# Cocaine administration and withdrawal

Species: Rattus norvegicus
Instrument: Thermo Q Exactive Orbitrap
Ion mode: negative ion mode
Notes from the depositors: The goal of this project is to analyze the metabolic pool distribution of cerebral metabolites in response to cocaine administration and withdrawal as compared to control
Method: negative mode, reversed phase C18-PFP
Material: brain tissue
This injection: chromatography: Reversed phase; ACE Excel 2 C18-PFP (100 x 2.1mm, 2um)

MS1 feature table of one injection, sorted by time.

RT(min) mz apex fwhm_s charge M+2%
1.97 350.1 6.8e3 3 - -
1.97 268.2 6.4e3 2 - -
1.98 300.1 6.8e3 3 - -
2.00 680.3 3.8e4 3 1 14
2.00 194.0 2.8e4 2 1 -
2.00 477.2 1.7e4 2 1 -
2.00 267.2 8.5e3 4 - -
2.00 874.8 6.7e3 2 1 -
2.00 694.6 1.4e4 3 1 -
2.00 251.2 5.7e3 2 - -
2.01 725.0 1.2e4 3 1 -
2.01 319.2 7.6e3 3 - -
2.01 745.1 6.8e3 2 - -
2.01 694.3 6.5e3 3 1 -
2.02 313.1 3.6e4 2 1 -
2.02 590.3 1.3e4 2 - -
2.02 591.3 8.4e3 2 1 -
2.02 637.2 6.9e3 2 - -
2.02 962.2 6.3e3 4 - -
2.03 416.1 2.4e4 2 1 -
2.03 716.2 5.6e3 3 - -
2.03 857.9 5.6e3 2 - -
2.03 311.1 1.2e4 3 1 -
2.04 331.1 2.5e4 2 1 8
2.04 179.1 1.0e4 2 - -
2.04 692.1 9.3e3 2 - -
2.04 116.1 8.9e3 2 - -
2.04 406.3 7.8e3 2 - -
2.05 754.2 2.4e4 2 1 19
2.05 411.2 2.2e4 2 1 15
2.05 930.1 1.5e4 2 1 -
2.05 776.4 1.5e4 2 - -
2.05 257.3 1.4e4 3 - -
2.05 616.1 9.9e3 3 - -
2.05 437.6 6.3e3 2 - -
2.06 337.1 3.5e4 2 1 10
2.06 540.2 1.8e4 2 1 20
2.06 564.0 8.1e3 2 - -
2.06 855.7 6.0e3 4 - -
2.07 261.1 2.8e4 2 1 -
2.07 315.1 1.7e4 2 - -
2.07 502.0 1.6e4 3 1 -
2.07 182.1 1.4e4 2 - -
2.07 780.2 1.2e4 2 1 -
2.07 217.1 6.1e3 1 - -
2.07 468.2 5.6e3 2 1 -
2.07 680.3 3.2e4 2 1 -
2.07 549.2 9.6e3 2 1 -
2.07 455.2 8.6e3 1 1 -
2.07 486.3 6.4e3 3 1 -
2.07 702.2 5.6e3 2 - -
2.08 395.2 2.2e4 2 1 -
2.08 221.1 7.9e3 2 - -
2.08 434.2 7.7e3 2 1 -
2.08 722.0 6.8e3 2 - -
2.08 295.1 5.6e3 3 - -
2.09 424.1 7.2e3 3 - -
2.09 632.4 5.9e3 2 1 -
2.10 144.1 3.0e4 2 - -
2.10 653.0 3.0e4 2 1 16
2.10 537.2 1.2e4 2 - -
2.10 677.2 9.4e3 2 1 -
2.10 399.2 7.7e3 2 - -
2.10 236.1 7.6e3 2 - -
2.10 863.7 7.4e3 3 1 -
2.10 538.3 7.1e3 2 - -
2.10 145.1 6.8e3 3 - -
2.10 422.2 6.7e3 2 - -
2.10 475.2 6.4e3 3 - -
2.10 348.1 5.8e3 3 - -
2.10 260.1 2.8e4 2 - -
2.10 212.1 1.7e4 2 - -
2.10 689.7 1.2e4 1 1 -
2.10 675.3 1.1e4 2 1 -
2.10 514.3 8.3e3 3 - -
2.10 181.0 7.7e3 2 - -
2.10 423.5 6.5e3 2 - -
2.12 378.2 1.4e4 2 - -
2.12 288.2 1.2e4 3 1 18
2.12 845.1 1.1e4 2 - -
2.12 551.3 1.0e4 2 - -
2.12 616.2 7.0e3 2 - -
2.12 705.2 5.7e3 4 1 -
2.13 645.0 2.9e4 2 1 -
2.13 737.4 1.4e4 2 1 -
2.13 387.2 1.4e4 2 1 -
2.13 587.2 1.2e4 3 - -
2.13 735.2 1.2e4 1 1 -
2.13 874.3 1.0e4 3 - -
2.13 810.7 8.5e3 3 - -
2.13 766.1 7.2e3 2 1 -
2.13 708.0 6.0e3 2 - -
2.13 773.0 5.9e3 4 - -
2.13 795.9 3.8e4 2 1 26
2.13 153.1 3.7e4 2 - -
2.13 944.8 3.2e4 1 1 -
2.13 315.2 2.7e4 2 - -
2.13 392.1 2.2e4 2 1 -
2.13 796.8 1.6e4 2 - -
2.13 353.2 1.6e4 2 - -
2.13 811.2 1.0e4 4 - -
2.13 743.4 1.0e4 2 - -
2.13 921.2 9.6e3 3 - -
2.13 481.2 8.3e3 2 - -
2.13 154.2 7.7e3 4 - -
2.13 598.2 7.3e3 3 - -
2.13 709.1 6.5e3 3 - -
2.13 835.3 6.0e3 6 - -
2.13 996.1 5.8e3 4 - -
2.13 456.3 5.6e3 6 - -
2.14 796.0 3.6e4 3 1 28
2.14 524.0 3.5e4 2 1 -
2.14 726.9 3.1e4 2 1 11
2.14 254.0 2.7e4 2 - -
2.14 415.3 2.4e4 3 - -
2.14 454.1 2.1e4 2 - -
2.14 792.0 2.0e4 2 - -
2.14 657.7 1.6e4 2 - -
2.14 672.1 1.4e4 2 - -
2.14 858.4 1.1e4 3 - -
2.14 682.4 1.1e4 4 - -
2.14 602.4 1.0e4 3 1 -
2.14 799.3 1.0e4 2 - -
2.14 394.1 9.9e3 2 - -
2.14 836.3 6.7e3 6 - -
2.14 117.1 5.9e3 2 - -
2.14 578.1 5.9e3 1 - -
2.15 648.4 3.8e4 2 1 -
2.15 859.3 3.4e4 2 1 -
2.15 647.6 3.2e4 2 - -
2.15 603.8 2.3e4 2 1 -
2.15 438.4 1.9e4 2 - -
2.15 671.3 1.4e4 2 - -
2.15 596.2 1.4e4 1 - -
2.15 664.4 1.3e4 2 - -
2.15 879.3 1.3e4 2 1 -
2.15 283.3 1.1e4 2 - -
2.15 686.2 1.1e4 3 - -
2.15 658.1 8.7e3 3 1 -
2.15 984.5 7.7e3 4 - -
2.15 398.1 7.6e3 2 - -
2.15 201.2 7.5e3 7 - -
2.15 379.2 7.4e3 3 - -
2.15 794.8 7.1e3 4 - -
2.15 719.3 7.0e3 5 - -
2.15 916.3 5.8e3 7 - -
2.15 586.3 5.7e3 7 - -
2.15 878.2 5.5e3 3 - -
2.16 608.3 2.3e4 2 1 -
2.16 253.1 2.0e4 2 - -
2.16 625.3 1.4e4 4 - -
2.16 330.1 1.3e4 2 - -
2.16 588.2 1.2e4 3 - -
2.16 644.3 1.1e4 3 - -
2.16 854.2 1.1e4 2 1 -
2.16 761.2 1.0e4 4 1 -
2.16 474.2 8.5e3 4 - -
2.16 646.4 7.7e3 4 - -
2.16 786.0 7.2e3 4 - -
2.16 620.1 7.1e3 4 - -
2.16 595.3 7.0e3 4 - -
2.16 231.2 6.8e3 2 - -
2.16 278.1 6.6e3 1 - -
2.16 235.3 6.5e3 2 - -
2.16 663.2 6.0e3 6 - -
2.16 952.4 5.9e3 6 - -
2.16 670.5 5.8e3 5 - -
2.16 606.3 5.7e3 3 - -
2.16 638.4 2.8e4 3 - -
2.16 349.2 1.9e4 2 - -
2.16 844.2 1.9e4 3 - -
2.16 856.5 1.8e4 4 - -
2.16 849.2 1.8e4 2 - -
2.16 640.4 1.5e4 2 1 -
2.16 275.1 1.5e4 2 - -
2.16 598.5 1.4e4 3 1 -
2.16 572.3 1.4e4 4 - -
2.16 301.1 1.3e4 4 - -
2.16 610.2 1.1e4 3 - -
2.16 642.3 1.1e4 4 - -
2.16 637.2 1.1e4 2 - -
2.16 869.2 1.1e4 3 - -
2.16 591.2 1.0e4 2 1 -
2.16 433.4 9.2e3 2 - -
2.16 792.6 8.9e3 3 - -
2.16 450.2 8.5e3 3 - -
2.16 853.0 8.3e3 2 - -
2.16 615.1 8.2e3 4 - -
2.16 161.2 7.9e3 2 - -
2.16 583.1 7.6e3 2 - -
2.16 876.3 7.0e3 4 - -
2.16 863.4 6.7e3 2 - -
2.16 316.3 6.6e3 3 - -
2.16 528.3 6.5e3 4 - -
2.16 975.7 6.4e3 6 - -
2.16 471.4 6.3e3 3 - -
2.16 468.3 6.2e3 6 - -
2.16 250.1 6.2e3 2 - -
2.16 475.2 6.1e3 4 - -
2.16 607.3 6.1e3 3 - -
